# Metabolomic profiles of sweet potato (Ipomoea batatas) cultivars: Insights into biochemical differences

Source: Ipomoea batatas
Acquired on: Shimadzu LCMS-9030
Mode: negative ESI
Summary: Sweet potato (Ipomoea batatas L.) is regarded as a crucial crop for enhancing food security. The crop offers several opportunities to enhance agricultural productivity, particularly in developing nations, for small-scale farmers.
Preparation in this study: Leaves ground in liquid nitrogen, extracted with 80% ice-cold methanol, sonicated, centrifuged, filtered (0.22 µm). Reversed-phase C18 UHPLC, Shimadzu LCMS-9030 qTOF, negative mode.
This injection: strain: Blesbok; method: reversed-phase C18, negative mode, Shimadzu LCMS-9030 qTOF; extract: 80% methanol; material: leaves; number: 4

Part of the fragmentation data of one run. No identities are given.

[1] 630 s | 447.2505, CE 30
(279.2333 100)

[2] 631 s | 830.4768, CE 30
(116.9281 100)

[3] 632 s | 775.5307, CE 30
(364.4716 100)

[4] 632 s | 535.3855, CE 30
(489.3821 100)

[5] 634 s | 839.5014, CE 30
(839.5014 100)

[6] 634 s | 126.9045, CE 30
(126.9049 100)

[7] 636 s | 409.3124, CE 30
(335.2405 14)
(409.3100 100)

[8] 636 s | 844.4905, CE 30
(100.9331 53)
(119.6563 13)
(130.9443 100)

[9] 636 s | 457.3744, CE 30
(313.2564 10)
(385.3165 100)
(457.3744 24)

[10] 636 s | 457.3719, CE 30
(385.3130 100)
(457.3751 43)

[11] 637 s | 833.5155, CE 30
(255.2368 7)
(833.5190 100)

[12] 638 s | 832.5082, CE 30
(241.0125 10)
(832.5071 100)

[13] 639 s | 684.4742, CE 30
(255.2326 37)
(277.2178 100)
(278.2182 48)

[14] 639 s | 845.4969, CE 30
(100.9334 60)
(130.9429 100)
(131.9440 31)

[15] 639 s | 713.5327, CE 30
(279.2319 100)
(308.8726 10)

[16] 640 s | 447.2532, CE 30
(279.2333 100)

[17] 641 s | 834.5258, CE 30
(834.5229 100)

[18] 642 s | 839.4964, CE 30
(839.5006 100)

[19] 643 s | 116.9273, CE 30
(100.9266 100)

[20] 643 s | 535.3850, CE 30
(489.3840 100)

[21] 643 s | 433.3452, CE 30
(265.1564 31)
(433.3432 100)

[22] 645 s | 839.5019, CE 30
(152.5017 4)
(839.5004 100)

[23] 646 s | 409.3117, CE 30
(157.6733 8)
(409.3123 100)

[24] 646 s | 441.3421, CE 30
(145.0298 25)
(441.3376 100)

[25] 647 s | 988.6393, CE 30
(277.2170 100)
(379.1281 72)
(397.1333 44)
(398.1382 41)
(658.3533 49)

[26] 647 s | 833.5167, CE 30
(833.5182 100)

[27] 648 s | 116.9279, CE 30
(100.9260 100)

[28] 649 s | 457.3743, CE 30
(385.3151 100)
(457.3751 39)

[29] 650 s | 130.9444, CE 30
(100.9324 100)

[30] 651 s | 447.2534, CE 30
(216.2340 18)
(279.2337 100)

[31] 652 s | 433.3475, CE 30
(265.1518 37)
(433.3472 100)

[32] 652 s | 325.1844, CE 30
(183.0146 100)
(325.1849 58)

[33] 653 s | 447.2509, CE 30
(279.2320 100)

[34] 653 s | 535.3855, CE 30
(200.9320 100)

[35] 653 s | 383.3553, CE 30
(337.3487 100)

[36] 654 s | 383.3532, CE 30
(337.3474 100)
(383.3549 50)

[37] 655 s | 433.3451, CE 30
(265.1548 43)
(433.3445 100)

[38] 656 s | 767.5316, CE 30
(255.2374 32)
(310.3704 11)
(564.8514 13)
(767.5321 100)

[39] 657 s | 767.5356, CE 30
(767.5339 100)

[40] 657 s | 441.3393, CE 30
(118.0398 13)
(441.3377 100)

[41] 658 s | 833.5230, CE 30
(833.5148 100)

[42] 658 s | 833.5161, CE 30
(279.2348 13)
(833.5178 100)

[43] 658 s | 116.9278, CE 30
(100.9252 100)

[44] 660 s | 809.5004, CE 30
(432.1216 100)

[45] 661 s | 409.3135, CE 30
(409.3100 100)

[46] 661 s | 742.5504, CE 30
(696.5438 100)

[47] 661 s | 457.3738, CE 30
(218.4044 8)
(367.3087 17)
(385.3159 100)
(457.3714 57)

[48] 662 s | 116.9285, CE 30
(100.9242 100)

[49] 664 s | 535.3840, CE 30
(489.3770 91)
(489.3937 100)

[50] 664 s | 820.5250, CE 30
(277.2166 100)
(278.2208 70)
(295.0045 13)

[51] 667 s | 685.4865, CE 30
(141.9107 4)
(255.2350 28)
(279.2340 100)

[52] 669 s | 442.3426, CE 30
(145.0296 17)
(442.3418 100)

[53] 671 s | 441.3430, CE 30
(117.0341 15)
(118.0416 11)
(145.0290 29)
(441.3414 100)

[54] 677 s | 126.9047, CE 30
(126.9062 100)

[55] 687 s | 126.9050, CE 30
(126.9061 100)

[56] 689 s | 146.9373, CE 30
(135.5155 100)

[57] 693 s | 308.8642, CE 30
(130.8875 100)

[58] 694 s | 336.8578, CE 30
(102.9474 100)

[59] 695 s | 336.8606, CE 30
(102.9485 100)

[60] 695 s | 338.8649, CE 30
(258.0308 100)

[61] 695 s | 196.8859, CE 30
(152.8939 100)

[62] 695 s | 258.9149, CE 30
(102.9485 100)

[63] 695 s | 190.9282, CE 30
(102.9497 100)

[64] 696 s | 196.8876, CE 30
(152.8944 100)

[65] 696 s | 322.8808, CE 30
(102.9503 100)

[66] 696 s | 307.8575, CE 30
(129.8800 100)

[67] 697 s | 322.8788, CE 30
(102.9477 100)

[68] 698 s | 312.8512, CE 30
(136.9082 100)

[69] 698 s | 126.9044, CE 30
(126.9040 100)

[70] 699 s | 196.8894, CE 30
(152.8945 100)

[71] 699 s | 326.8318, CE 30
(102.9489 96)
(121.0404 23)
(136.9103 100)

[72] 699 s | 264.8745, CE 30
(152.8949 100)

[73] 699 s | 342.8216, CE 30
(152.8960 100)

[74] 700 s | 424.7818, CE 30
(250.8412 100)

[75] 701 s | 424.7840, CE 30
(206.8518 100)

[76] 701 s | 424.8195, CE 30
(268.8513 100)

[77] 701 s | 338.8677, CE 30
(102.9478 100)

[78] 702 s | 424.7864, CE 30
(268.8523 100)

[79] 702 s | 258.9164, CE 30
(102.9478 100)

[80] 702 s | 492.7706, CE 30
(312.8378 100)

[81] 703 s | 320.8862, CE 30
(100.9543 100)

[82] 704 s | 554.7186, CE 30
(308.8096 100)

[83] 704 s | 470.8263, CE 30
(146.9388 100)

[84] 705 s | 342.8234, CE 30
(152.8947 100)
(208.8362 53)

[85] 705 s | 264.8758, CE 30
(152.8949 100)

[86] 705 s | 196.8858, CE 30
(152.8928 100)

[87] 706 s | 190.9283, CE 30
(100.9330 91)
(102.9483 100)

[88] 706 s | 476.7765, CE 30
(352.7703 100)

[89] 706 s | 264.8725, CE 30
(152.8953 100)

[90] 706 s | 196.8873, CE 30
(152.8950 100)

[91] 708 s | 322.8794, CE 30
(102.9480 100)

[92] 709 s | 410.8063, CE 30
(134.6235 100)

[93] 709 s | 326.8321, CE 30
(102.9480 26)
(136.9090 100)

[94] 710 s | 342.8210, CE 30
(152.8938 100)
(208.8372 94)

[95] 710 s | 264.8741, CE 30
(152.8953 100)

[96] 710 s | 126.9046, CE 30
(126.9041 100)

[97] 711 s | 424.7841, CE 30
(206.8504 100)
(268.8529 73)

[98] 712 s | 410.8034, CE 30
(317.9543 100)

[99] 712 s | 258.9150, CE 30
(102.9482 100)

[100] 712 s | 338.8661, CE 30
(127.3685 100)

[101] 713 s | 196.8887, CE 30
(152.8954 100)

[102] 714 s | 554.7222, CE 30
(308.8079 100)

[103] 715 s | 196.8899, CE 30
(152.8943 100)

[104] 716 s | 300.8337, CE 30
(164.8305 100)

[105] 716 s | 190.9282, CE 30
(102.9477 100)

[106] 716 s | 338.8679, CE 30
(102.9485 100)
(174.8804 38)

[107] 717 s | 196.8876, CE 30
(152.8940 100)

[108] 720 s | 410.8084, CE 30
(268.2552 100)

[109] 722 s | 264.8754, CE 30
(152.8948 100)

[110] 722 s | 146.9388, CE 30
(129.1305 100)

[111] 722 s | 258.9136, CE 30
(102.9485 100)

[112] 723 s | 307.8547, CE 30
(101.9389 45)
(129.8808 100)
(173.8720 49)

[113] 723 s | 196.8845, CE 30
(152.8955 100)

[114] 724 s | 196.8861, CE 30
(152.8952 100)

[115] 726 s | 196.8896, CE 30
(152.8962 100)

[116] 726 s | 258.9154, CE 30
(102.9484 100)

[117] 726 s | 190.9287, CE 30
(102.9494 100)

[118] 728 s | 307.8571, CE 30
(173.8682 100)
